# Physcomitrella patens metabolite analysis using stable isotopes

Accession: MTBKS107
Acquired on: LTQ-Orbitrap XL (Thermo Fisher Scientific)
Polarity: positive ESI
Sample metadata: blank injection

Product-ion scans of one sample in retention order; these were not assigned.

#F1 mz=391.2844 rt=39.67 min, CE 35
m/z	149.0662	167.0175	260.3109	278.2736	278.9594	341.2108	369.9420
I	100	22	14	3	29	8	3

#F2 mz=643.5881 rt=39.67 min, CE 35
m/z	251.1842	337.1661	371.6947	430.2451	531.4596	537.4965	557.1317	602.1633	625.1469	626.1807
I	25	43	63	23	100	22	42	34	65	60

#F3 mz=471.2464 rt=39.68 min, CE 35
m/z	177.0355	194.9520	218.0093	233.8566	384.1947	415.3013	429.9469	447.5023
I	10	4	60	3	6	3	100	20

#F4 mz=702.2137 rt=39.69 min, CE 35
m/z	267.0106	281.1147	341.0838	355.1135	370.7644	429.0642	444.9620	589.3488	666.2855	683.9839
I	19	24	49	20	25	100	57	20	47	18

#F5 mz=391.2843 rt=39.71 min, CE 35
m/z	149.0866	166.9980	260.2937	278.8855	341.1533
I	100	23	13	37	7

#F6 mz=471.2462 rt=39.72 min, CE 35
m/z	176.9961	217.9350	247.8069	384.2394	429.9092	446.6648	447.5267
I	12	63	4	5	100	8	19

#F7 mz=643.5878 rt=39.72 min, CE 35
m/z	255.2939	355.2432	445.9710	503.2328	531.3824	597.1249	607.1907	619.5690	625.2294	626.3625
I	24	19	23	18	40	33	36	18	100	33

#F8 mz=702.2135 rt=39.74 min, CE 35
m/z	267.0355	281.1479	341.2280	355.2229	370.7228	429.0326	444.9849	589.4435	666.6208	684.3723
I	38	22	25	22	26	100	73	28	66	20

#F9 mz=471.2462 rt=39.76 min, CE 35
m/z	177.0556	218.0735	219.9809	384.1267	415.3087	429.4346	430.0696	446.1048	447.0182	447.7357
I	12	62	3	6	3	10	100	3	10	10

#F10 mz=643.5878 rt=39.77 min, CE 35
m/z	227.2746	289.0361	474.8910	516.1100	531.4329	545.5432	581.6158	624.5995	625.6255	634.0214
I	36	42	29	52	92	59	36	100	99	47

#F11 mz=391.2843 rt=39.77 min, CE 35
m/z	149.0283	150.1550	166.9950	168.0926	195.2324	259.9752	260.8488	279.0615	280.0722	343.2909
I	100	27	18	6	3	8	4	24	14	4

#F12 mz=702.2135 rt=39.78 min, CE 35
m/z	223.1976	266.8802	281.0952	341.1171	355.2210	370.9612	428.9181	445.0893	666.6140	683.4929
I	19	14	21	15	40	30	100	68	65	15
